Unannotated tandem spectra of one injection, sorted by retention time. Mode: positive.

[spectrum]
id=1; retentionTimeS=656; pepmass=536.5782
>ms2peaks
158.962 | 12
186.887 | 11
226.949 | 17
314.175 | 100
347.311 | 10
419.777 | 10
420.813 | 10
492.563 | 9
533.322 | 11
536.574 | 56

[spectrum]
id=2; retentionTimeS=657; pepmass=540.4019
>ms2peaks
165.067 | 14
314.173 | 100
315.182 | 36
316.183 | 13
419.333 | 10
458.334 | 13
458.956 | 11
537.577 | 28
538.590 | 14
540.399 | 38

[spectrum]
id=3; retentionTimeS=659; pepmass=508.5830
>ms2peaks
209.112 | 53
226.956 | 100
236.244 | 43
256.266 | 69
256.308 | 43
273.251 | 49
306.894 | 85
393.350 | 47
463.319 | 50
504.824 | 44

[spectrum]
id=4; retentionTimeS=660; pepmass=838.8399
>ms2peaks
158.964 | 21
226.952 | 100
301.173 | 12
349.150 | 9
362.926 | 21
430.914 | 33
566.885 | 39
634.882 | 15
702.865 | 24
770.855 | 10

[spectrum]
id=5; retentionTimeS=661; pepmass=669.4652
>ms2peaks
158.963 | 6
226.952 | 13
294.938 | 6
362.928 | 10
430.917 | 6
498.896 | 7
566.899 | 5
634.852 | 3
667.494 | 5
669.467 | 100

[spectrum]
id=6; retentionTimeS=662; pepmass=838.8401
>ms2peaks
158.964 | 9
226.952 | 100
227.956 | 11
228.953 | 10
294.944 | 9
430.914 | 15
498.910 | 10
566.887 | 31
634.877 | 10
702.865 | 18

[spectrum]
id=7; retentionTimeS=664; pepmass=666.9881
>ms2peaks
158.963 | 21
226.950 | 100
261.225 | 17
294.937 | 21
346.800 | 17
362.926 | 23
430.911 | 50
498.904 | 25
625.545 | 17
664.430 | 31

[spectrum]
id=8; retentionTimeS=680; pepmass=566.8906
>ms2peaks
158.964 | 44
160.971 | 11
226.951 | 100
294.939 | 35
295.939 | 12
362.925 | 80
367.275 | 12
430.913 | 61
431.921 | 11
566.884 | 11

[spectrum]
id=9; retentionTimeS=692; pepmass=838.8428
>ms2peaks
158.964 | 19
226.951 | 100
362.927 | 19
430.916 | 31
498.908 | 14
566.889 | 37
634.877 | 19
702.867 | 36
770.856 | 12
838.839 | 8

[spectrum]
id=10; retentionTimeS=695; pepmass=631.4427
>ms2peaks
158.964 | 36
181.083 | 20
226.951 | 99
362.923 | 100
388.283 | 14
430.914 | 50
431.922 | 16
498.900 | 26
628.402 | 13
631.440 | 21

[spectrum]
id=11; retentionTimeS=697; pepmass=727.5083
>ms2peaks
158.965 | 7
226.952 | 19
359.137 | 6
430.905 | 9
685.434 | 100
686.438 | 43
687.440 | 21
688.444 | 7
698.474 | 9
727.513 | 24

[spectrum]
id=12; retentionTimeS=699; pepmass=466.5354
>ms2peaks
158.967 | 5
226.950 | 5
242.280 | 4
328.926 | 5
331.146 | 4
385.177 | 5
427.301 | 5
430.916 | 5
464.331 | 4
466.534 | 100

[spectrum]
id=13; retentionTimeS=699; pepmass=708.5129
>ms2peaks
226.947 | 20
439.202 | 33
440.212 | 23
495.267 | 71
496.270 | 35
551.327 | 36
552.335 | 26
663.454 | 54
664.457 | 34
708.510 | 100

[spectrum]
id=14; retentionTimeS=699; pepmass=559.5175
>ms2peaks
158.959 | 14
195.094 | 7
226.950 | 12
294.938 | 7
326.879 | 8
362.945 | 7
363.943 | 8
522.367 | 9
527.318 | 8
559.515 | 100

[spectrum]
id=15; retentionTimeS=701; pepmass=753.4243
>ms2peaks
226.954 | 9
362.925 | 8
456.835 | 8
685.436 | 100
686.438 | 41
687.444 | 20
710.388 | 10
711.390 | 9
712.389 | 8
753.413 | 9

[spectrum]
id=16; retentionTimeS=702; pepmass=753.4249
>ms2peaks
226.951 | 8
685.432 | 100
686.438 | 38
687.436 | 11
688.454 | 10
709.381 | 14
711.375 | 7
749.487 | 7
750.484 | 7
753.419 | 10

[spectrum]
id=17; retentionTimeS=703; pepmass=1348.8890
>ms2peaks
362.928 | 10
430.918 | 9
498.908 | 10
685.436 | 100
686.439 | 50
687.448 | 14
703.430 | 8
1178.774 | 8
1200.328 | 7
1348.885 | 8

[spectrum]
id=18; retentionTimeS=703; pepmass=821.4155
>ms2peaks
157.983 | 7
158.965 | 8
161.111 | 17
226.950 | 29
228.148 | 8
685.434 | 100
686.437 | 26
726.438 | 9
819.371 | 7
819.588 | 10

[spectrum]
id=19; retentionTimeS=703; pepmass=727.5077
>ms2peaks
685.437 | 100
686.439 | 45
687.442 | 10
727.505 | 2

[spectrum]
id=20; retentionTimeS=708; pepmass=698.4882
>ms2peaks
158.965 | 17
226.951 | 92
263.177 | 13
362.927 | 35
430.916 | 100
498.898 | 54
566.886 | 35
634.887 | 17
696.634 | 14
698.490 | 51

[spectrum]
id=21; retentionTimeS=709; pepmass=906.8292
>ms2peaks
226.950 | 100
294.937 | 25
362.924 | 49
430.911 | 62
498.891 | 22
566.885 | 25
634.879 | 21
770.854 | 39
838.827 | 26
906.817 | 27

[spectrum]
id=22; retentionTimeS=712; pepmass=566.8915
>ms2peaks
158.964 | 46
226.951 | 91
294.939 | 31
362.926 | 100
430.909 | 52
498.893 | 17
522.552 | 20
530.524 | 11
532.345 | 11
564.598 | 13

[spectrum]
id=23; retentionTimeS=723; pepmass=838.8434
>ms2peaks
158.965 | 17
226.951 | 100
362.928 | 24
430.912 | 43
498.898 | 23
566.886 | 45
634.877 | 27
702.861 | 45
703.872 | 10
770.849 | 26

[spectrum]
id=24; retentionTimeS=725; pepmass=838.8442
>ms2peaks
158.964 | 29
226.952 | 100
362.925 | 51
430.913 | 55
498.906 | 31
566.888 | 67
634.876 | 44
702.866 | 62
703.868 | 14
770.848 | 19

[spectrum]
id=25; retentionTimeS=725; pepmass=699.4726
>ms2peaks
158.964 | 38
164.116 | 14
183.096 | 20
225.145 | 13
226.951 | 100
362.924 | 50
430.914 | 48
431.912 | 12
498.899 | 13
566.890 | 23

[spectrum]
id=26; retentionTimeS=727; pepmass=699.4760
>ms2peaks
158.963 | 54
159.974 | 7
164.117 | 7
203.066 | 7
226.952 | 100
362.926 | 35
430.914 | 85
498.897 | 18
499.895 | 11
566.884 | 20

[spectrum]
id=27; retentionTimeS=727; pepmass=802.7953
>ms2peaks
125.888 | 10
158.964 | 28
226.952 | 100
256.960 | 10
347.202 | 11
362.925 | 26
371.166 | 16
430.915 | 45
498.895 | 26
566.889 | 22

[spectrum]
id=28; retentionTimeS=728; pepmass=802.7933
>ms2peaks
121.087 | 10
226.950 | 100
362.928 | 31
363.079 | 10
387.932 | 11
430.912 | 37
465.224 | 11
498.896 | 39
566.885 | 19
634.871 | 14

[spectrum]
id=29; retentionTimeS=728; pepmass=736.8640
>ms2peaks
158.963 | 27
226.951 | 100
226.988 | 14
294.931 | 17
362.924 | 37
430.912 | 61
431.944 | 15
498.902 | 15
566.894 | 14
703.874 | 15

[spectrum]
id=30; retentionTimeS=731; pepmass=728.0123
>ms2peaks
158.967 | 4
226.953 | 10
371.174 | 4
524.842 | 4
592.821 | 4
685.433 | 100
686.438 | 40
687.444 | 15
688.439 | 8
728.008 | 8

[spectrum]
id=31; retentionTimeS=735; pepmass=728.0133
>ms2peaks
203.988 | 6
226.991 | 19
320.922 | 9
405.050 | 7
420.958 | 7
535.436 | 7
685.553 | 100
686.557 | 62
687.571 | 11
725.711 | 7

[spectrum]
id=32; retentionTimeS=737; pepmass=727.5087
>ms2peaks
153.086 | 6
226.990 | 17
317.153 | 6
320.914 | 6
430.987 | 8
685.555 | 100
685.860 | 6
686.558 | 45
686.662 | 6
687.560 | 11

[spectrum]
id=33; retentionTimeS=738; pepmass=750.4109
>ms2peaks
177.951 | 7
226.952 | 8
695.353 | 7
709.378 | 100
710.382 | 42
711.386 | 44
712.376 | 24
746.843 | 18
747.840 | 7
748.854 | 13

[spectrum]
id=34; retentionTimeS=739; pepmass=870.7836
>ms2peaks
158.963 | 19
226.952 | 100
294.936 | 11
362.925 | 31
430.913 | 25
498.896 | 20
566.891 | 20
592.287 | 14
634.868 | 12
702.853 | 11

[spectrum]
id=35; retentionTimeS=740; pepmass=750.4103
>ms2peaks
226.948 | 12
430.909 | 8
696.360 | 14
709.379 | 100
710.384 | 65
711.380 | 65
712.381 | 33
713.388 | 8
746.844 | 10
747.849 | 8

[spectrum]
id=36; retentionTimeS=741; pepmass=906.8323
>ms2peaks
158.989 | 15
184.076 | 11
226.990 | 100
227.992 | 15
362.986 | 37
430.989 | 20
498.986 | 15
634.989 | 29
702.976 | 28
770.984 | 21

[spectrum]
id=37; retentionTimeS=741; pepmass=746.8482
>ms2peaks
200.993 | 4
226.990 | 9
235.181 | 3
401.251 | 3
693.472 | 5
708.118 | 3
709.501 | 100
710.502 | 35
711.500 | 14
744.959 | 4

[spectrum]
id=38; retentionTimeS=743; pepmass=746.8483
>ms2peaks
201.020 | 4
227.032 | 4
693.585 | 7
694.603 | 3
709.625 | 100
709.722 | 2
710.416 | 2
710.629 | 30
711.625 | 12
745.087 | 6

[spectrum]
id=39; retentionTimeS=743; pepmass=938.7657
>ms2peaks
159.018 | 13
227.030 | 100
363.046 | 35
431.063 | 27
499.081 | 11
567.092 | 10
635.092 | 16
703.097 | 8
771.113 | 9
936.045 | 10

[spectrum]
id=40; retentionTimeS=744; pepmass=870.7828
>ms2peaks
158.992 | 27
226.989 | 100
362.990 | 33
426.234 | 12
430.985 | 12
566.987 | 19
634.990 | 15
702.988 | 14
770.980 | 15
867.708 | 12

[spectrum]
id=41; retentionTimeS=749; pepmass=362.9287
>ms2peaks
90.994 | 4
158.992 | 81
226.990 | 100
227.033 | 5
227.997 | 5
252.136 | 4
258.180 | 4
262.818 | 4
361.209 | 4
361.288 | 4

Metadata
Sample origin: Cyanobacteria
Mass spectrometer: maXis
Preparation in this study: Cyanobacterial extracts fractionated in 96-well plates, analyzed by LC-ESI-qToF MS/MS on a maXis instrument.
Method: LC-ESI-qToF MS/MS, maXis
Dataset: Cyanobacteria
